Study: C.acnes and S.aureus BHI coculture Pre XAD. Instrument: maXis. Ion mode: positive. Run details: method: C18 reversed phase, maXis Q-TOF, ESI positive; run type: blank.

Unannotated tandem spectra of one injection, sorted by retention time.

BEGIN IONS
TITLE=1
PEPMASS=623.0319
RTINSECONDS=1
269.936 4
289.943 6
291.939 4
331.953 11
351.960 7
353.955 5
393.971 21
395.966 4
413.977 13
415.973 13
455.987 18
457.984 6
475.993 22
477.990 36
478.987 4
540.006 97
541.008 11
558.016 35
559.021 4
623.032 100
END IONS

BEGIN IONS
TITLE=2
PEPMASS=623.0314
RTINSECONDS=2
287.948 4
289.943 6
290.927 4
331.954 13
333.950 4
351.961 8
353.956 5
373.965 4
393.971 22
413.977 14
415.972 13
455.988 19
457.984 6
475.994 21
477.990 38
478.988 4
540.006 96
541.009 11
558.017 31
559.020 4
623.032 100
END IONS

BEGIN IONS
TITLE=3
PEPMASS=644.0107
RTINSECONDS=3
201.122 6
214.003 5
282.939 5
376.066 7
602.025 19
603.010 9
644.014 100
END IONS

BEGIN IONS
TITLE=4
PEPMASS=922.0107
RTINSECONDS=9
301.074 7
301.141 10
531.916 4
601.130 4
604.842 4
655.988 4
789.984 6
922.008 100
END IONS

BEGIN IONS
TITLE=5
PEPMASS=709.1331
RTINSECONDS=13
217.027 2
291.939 2
393.970 3
456.009 2
475.993 2
520.016 3
540.009 4
558.020 2
582.012 2
602.026 6
622.030 100
623.031 15
624.018 3
705.981 10
706.987 4
END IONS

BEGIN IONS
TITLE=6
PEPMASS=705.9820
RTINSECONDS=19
152.055 3
501.967 3
515.137 3
540.008 7
582.019 7
602.029 12
603.016 5
603.052 4
622.030 100
623.031 12
644.009 40
645.002 5
685.965 5
705.987 15
END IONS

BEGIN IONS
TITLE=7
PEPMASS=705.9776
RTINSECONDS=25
137.074 5
367.798 3
429.777 3
475.998 6
482.780 3
540.000 11
562.001 3
580.364 3
582.014 4
602.029 23
622.028 100
623.035 9
644.015 41
645.022 5
685.969 5
705.972 20
END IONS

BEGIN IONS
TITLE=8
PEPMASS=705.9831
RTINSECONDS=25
358.064 5
413.976 5
436.007 4
512.140 4
540.012 10
582.026 8
602.024 15
603.011 6
622.032 100
623.034 5
644.011 36
645.011 6
705.981 23
END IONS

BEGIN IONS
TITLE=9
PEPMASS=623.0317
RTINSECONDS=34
287.947 4
289.944 7
331.954 10
351.960 8
353.956 4
373.964 4
393.971 21
413.977 13
415.973 13
455.988 19
457.984 6
475.994 21
477.989 37
478.990 4
540.006 98
541.009 12
558.017 33
623.032 100
END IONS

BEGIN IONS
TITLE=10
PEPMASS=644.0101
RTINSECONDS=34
244.095 5
246.920 5
248.977 6
319.998 6
487.948 7
602.026 27
644.014 100
END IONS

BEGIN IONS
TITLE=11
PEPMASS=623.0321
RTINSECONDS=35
269.936 4
289.942 7
329.956 4
331.953 11
351.960 8
353.956 5
373.963 4
393.970 22
395.967 4
413.976 13
415.972 13
455.986 19
457.983 6
475.993 20
477.989 38
478.987 5
540.006 96
541.008 12
558.016 32
559.018 4
623.031 100
END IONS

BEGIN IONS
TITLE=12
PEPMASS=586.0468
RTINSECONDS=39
172.054 5
207.972 6
295.995 6
327.958 7
349.981 6
351.967 10
374.775 6
393.958 7
393.998 6
413.953 5
413.986 11
430.005 6
455.978 10
475.995 20
558.018 100
559.021 25
586.046 31
END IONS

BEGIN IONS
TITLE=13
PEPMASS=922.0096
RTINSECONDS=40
183.086 5
234.999 5
239.089 5
279.086 6
301.136 10
452.887 5
922.007 100
END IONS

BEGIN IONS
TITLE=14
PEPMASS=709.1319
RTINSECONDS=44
317.868 3
477.987 3
535.934 3
540.010 11
541.014 3
558.022 4
602.019 11
602.068 3
622.028 100
623.024 14
624.030 5
685.978 3
705.977 7
706.998 3
END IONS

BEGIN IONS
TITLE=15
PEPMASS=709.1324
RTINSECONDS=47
243.062 2
247.993 3
250.168 2
303.889 3
415.970 3
464.899 2
523.887 2
538.003 2
540.006 9
582.045 2
602.026 13
622.029 100
623.035 14
624.025 4
637.920 2
650.991 2
705.981 11
706.982 4
END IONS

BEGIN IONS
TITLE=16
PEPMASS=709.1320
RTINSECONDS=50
455.984 3
535.991 2
540.012 11
558.033 4
582.016 4
602.023 8
604.027 2
620.007 3
622.032 100
623.031 18
624.066 2
645.950 3
646.020 3
662.018 3
705.987 11
END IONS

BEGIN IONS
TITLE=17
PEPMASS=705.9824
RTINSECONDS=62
262.933 5
455.978 6
513.927 5
539.995 5
558.034 6
561.178 4
582.015 6
602.031 22
622.028 100
623.048 8
644.006 44
645.020 7
705.981 44
END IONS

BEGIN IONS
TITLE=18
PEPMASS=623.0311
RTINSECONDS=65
287.949 4
289.944 6
331.953 10
351.960 7
373.964 4
393.971 19
395.967 4
413.977 13
415.972 12
455.988 19
457.982 6
475.994 21
477.990 33
478.988 5
540.007 92
541.009 12
558.017 33
559.019 4
623.033 100
END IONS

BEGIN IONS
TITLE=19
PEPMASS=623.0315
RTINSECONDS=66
287.948 4
289.943 7
290.927 4
331.953 11
333.948 4
351.959 8
353.955 4
373.962 4
393.971 21
395.965 4
413.977 14
415.971 13
455.987 20
457.983 6
475.992 20
477.988 37
478.986 4
540.005 100
541.009 11
558.016 32
623.031 99
END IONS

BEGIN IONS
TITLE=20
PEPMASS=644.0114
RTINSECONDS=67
262.040 5
383.860 5
460.978 5
517.956 5
602.017 23
644.011 100
END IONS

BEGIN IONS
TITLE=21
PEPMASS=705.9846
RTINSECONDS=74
176.990 5
219.014 5
270.942 5
488.846 5
512.442 5
540.012 11
602.022 34
622.025 100
623.026 7
644.010 52
645.006 6
685.973 6
705.986 20
END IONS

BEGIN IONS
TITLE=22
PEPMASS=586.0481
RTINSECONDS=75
223.159 7
250.986 6
260.068 6
268.991 7
272.914 6
274.936 6
393.964 16
411.981 7
413.986 8
433.985 7
455.981 14
493.949 5
503.058 6
558.017 100
559.026 19
586.042 29
END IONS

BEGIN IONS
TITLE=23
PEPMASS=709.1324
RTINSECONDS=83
181.023 4
231.030 3
338.866 3
382.956 4
442.942 3
467.919 3
518.021 3
540.005 6
602.026 10
603.037 3
622.028 100
623.043 11
624.033 6
705.986 13
END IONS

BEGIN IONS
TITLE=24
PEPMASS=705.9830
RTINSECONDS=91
213.049 4
438.970 4
477.984 7
540.008 6
602.033 11
622.030 100
623.023 9
644.022 29
645.021 5
645.963 4
685.986 4
705.978 19
END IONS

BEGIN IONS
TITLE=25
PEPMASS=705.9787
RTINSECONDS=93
148.060 5
215.066 6
223.070 4
241.939 4
478.974 4
540.000 10
558.015 6
582.010 8
602.026 16
607.174 4
622.026 100
623.021 6
644.015 37
645.019 9
705.976 27
END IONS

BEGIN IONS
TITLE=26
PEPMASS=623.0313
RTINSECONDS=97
287.948 4
289.943 7
290.929 4
291.939 4
311.947 4
331.954 12
351.961 8
353.956 4
393.970 22
413.977 14
415.973 14
455.988 19
457.984 6
475.994 22
477.990 37
478.988 4
540.006 96
541.009 11
558.017 32
559.021 5
623.031 100
END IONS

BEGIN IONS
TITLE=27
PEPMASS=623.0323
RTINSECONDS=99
269.936 4
287.946 5
289.943 7
291.937 4
329.958 4
331.953 11
333.949 4
351.960 8
353.955 5
373.963 4
393.969 23
395.965 4
413.976 14
415.972 14
455.986 22
457.982 5
475.993 24
477.989 37
478.986 4
540.005 100
541.008 11
558.015 32
559.017 4
623.030 98
END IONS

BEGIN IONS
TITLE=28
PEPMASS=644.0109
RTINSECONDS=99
185.049 6
602.019 13
637.832 5
644.012 100
END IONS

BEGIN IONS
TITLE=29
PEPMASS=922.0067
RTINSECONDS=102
301.142 14
301.182 5
439.871 5
452.775 6
622.024 4
644.007 8
922.010 100
END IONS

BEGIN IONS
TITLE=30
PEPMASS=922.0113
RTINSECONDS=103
165.068 5
174.058 5
301.141 11
591.847 6
622.039 5
922.007 100
END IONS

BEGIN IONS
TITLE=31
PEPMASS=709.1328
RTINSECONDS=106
123.999 5
353.916 4
393.963 4
415.985 4
454.908 4
477.990 3
582.029 4
602.022 14
603.017 3
622.030 100
623.026 16
624.025 3
644.010 4
705.992 13
END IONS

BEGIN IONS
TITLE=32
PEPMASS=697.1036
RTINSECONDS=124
136.061 2
154.913 2
406.898 2
477.996 4
540.012 13
602.047 2
622.030 100
623.034 11
624.031 3
END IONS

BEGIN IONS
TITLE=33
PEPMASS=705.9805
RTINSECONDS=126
489.942 5
602.017 11
622.023 100
623.052 6
644.012 33
645.033 7
685.970 5
705.976 21
END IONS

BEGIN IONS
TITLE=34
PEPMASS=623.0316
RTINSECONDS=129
289.943 6
290.928 4
291.939 4
331.954 10
351.960 9
353.956 5
373.965 4
393.970 20
395.966 4
413.977 14
415.973 13
455.987 20
457.984 5
475.994 22
477.989 36
478.988 4
540.007 98
541.009 12
558.018 34
559.023 4
623.032 100
END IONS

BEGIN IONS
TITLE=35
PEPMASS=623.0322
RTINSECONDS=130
269.937 4
287.947 4
289.944 7
290.928 4
291.938 4
331.954 11
351.959 8
353.956 4
373.964 4
393.970 22
395.965 4
413.976 15
415.972 13
455.987 21
457.984 6
475.993 22
477.988 38
478.989 4
540.005 100
541.009 11
558.016 33
559.018 4
623.030 98
END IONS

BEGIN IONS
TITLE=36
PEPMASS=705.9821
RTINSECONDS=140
201.049 4
219.019 4
477.997 5
539.998 6
582.009 5
602.023 12
603.011 3
622.027 100
623.045 4
644.008 35
685.979 5
END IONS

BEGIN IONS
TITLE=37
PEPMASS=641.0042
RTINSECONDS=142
193.000 19
204.062 17
485.961 17
518.006 20
588.005 21
602.027 100
603.016 19
641.007 20
END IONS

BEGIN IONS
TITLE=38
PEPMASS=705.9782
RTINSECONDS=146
262.151 5
393.978 6
415.982 6
602.018 15
622.029 100
644.005 49
645.017 8
705.985 16
END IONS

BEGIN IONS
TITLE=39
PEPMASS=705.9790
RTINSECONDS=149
254.089 6
602.020 15
622.030 100
623.036 8
644.013 45
645.017 10
705.981 28
END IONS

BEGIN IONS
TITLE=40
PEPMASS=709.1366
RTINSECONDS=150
412.985 5
539.998 4
602.010 12
602.067 4
608.380 4
622.030 100
623.032 14
705.976 9
706.992 4
END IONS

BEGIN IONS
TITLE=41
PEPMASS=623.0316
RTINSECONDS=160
269.936 4
287.947 4
289.944 6
291.939 4
329.957 4
331.954 12
333.948 4
349.962 4
351.959 9
353.956 4
373.965 4
393.971 22
395.968 4
413.977 15
415.971 14
455.988 19
457.982 6
475.994 21
477.989 39
478.989 4
540.006 98
541.010 12
558.017 33
559.021 4
623.033 100
END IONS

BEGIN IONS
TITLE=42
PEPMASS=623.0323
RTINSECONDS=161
287.947 4
289.942 6
291.938 4
331.954 12
333.949 4
351.961 8
353.955 4
393.971 22
413.976 14
415.972 14
455.987 18
457.983 6
475.993 22
477.989 39
478.986 4
540.006 95
541.009 11
558.018 32
623.033 100
END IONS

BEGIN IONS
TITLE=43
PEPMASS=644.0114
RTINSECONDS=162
229.048 6
309.956 5
405.245 5
477.963 6
518.019 6
602.025 13
603.019 6
644.015 100
END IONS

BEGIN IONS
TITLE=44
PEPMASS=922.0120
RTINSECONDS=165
301.139 12
301.877 6
390.016 6
622.022 10
645.000 5
683.002 6
922.006 100
END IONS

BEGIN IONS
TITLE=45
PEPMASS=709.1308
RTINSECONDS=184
243.921 3
351.949 4
539.996 8
542.837 4
602.027 12
603.030 6
621.959 3
622.031 100
623.030 15
705.978 6
706.992 5
END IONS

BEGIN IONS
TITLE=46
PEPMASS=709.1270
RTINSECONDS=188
161.128 4
268.984 4
406.989 4
476.013 5
540.009 12
602.025 10
622.030 100
623.025 19
637.977 4
705.997 5
END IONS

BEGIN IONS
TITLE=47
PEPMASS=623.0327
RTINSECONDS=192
269.937 4
287.946 4
289.943 6
290.926 4
331.953 10
351.960 8
353.954 6
393.969 22
413.975 13
415.972 13
455.986 20
457.981 7
475.993 23
477.988 36
478.988 4
540.005 100
541.008 12
558.015 32
559.018 4
623.031 100
END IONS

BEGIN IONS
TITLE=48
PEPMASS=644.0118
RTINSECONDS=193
152.056 5
376.914 5
476.949 5
562.147 7
602.027 26
644.007 100
END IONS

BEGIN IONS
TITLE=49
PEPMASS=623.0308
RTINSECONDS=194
269.936 4
289.942 6
291.938 4
329.959 4
331.953 12
333.949 4
351.960 8
353.955 4
373.964 4
393.971 21
413.976 14
415.972 14
455.988 20
457.984 6
475.993 19
477.990 36
478.987 4
540.006 100
541.008 11
558.017 33
623.032 99
END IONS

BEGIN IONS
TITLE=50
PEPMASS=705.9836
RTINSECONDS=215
102.971 6
136.081 6
147.068 6
236.074 5
293.173 5
602.036 10
622.031 100
623.035 6
644.011 49
645.023 8
646.033 7
685.975 6
705.988 11
END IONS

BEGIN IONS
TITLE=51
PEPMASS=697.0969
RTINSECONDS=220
97.024 2
141.098 3
164.934 4
181.045 3
185.939 3
274.126 3
275.136 2
348.961 2
355.940 2
358.071 3
392.192 3
450.051 3
455.991 5
540.014 10
622.027 100
623.016 11
624.044 3
694.621 3
END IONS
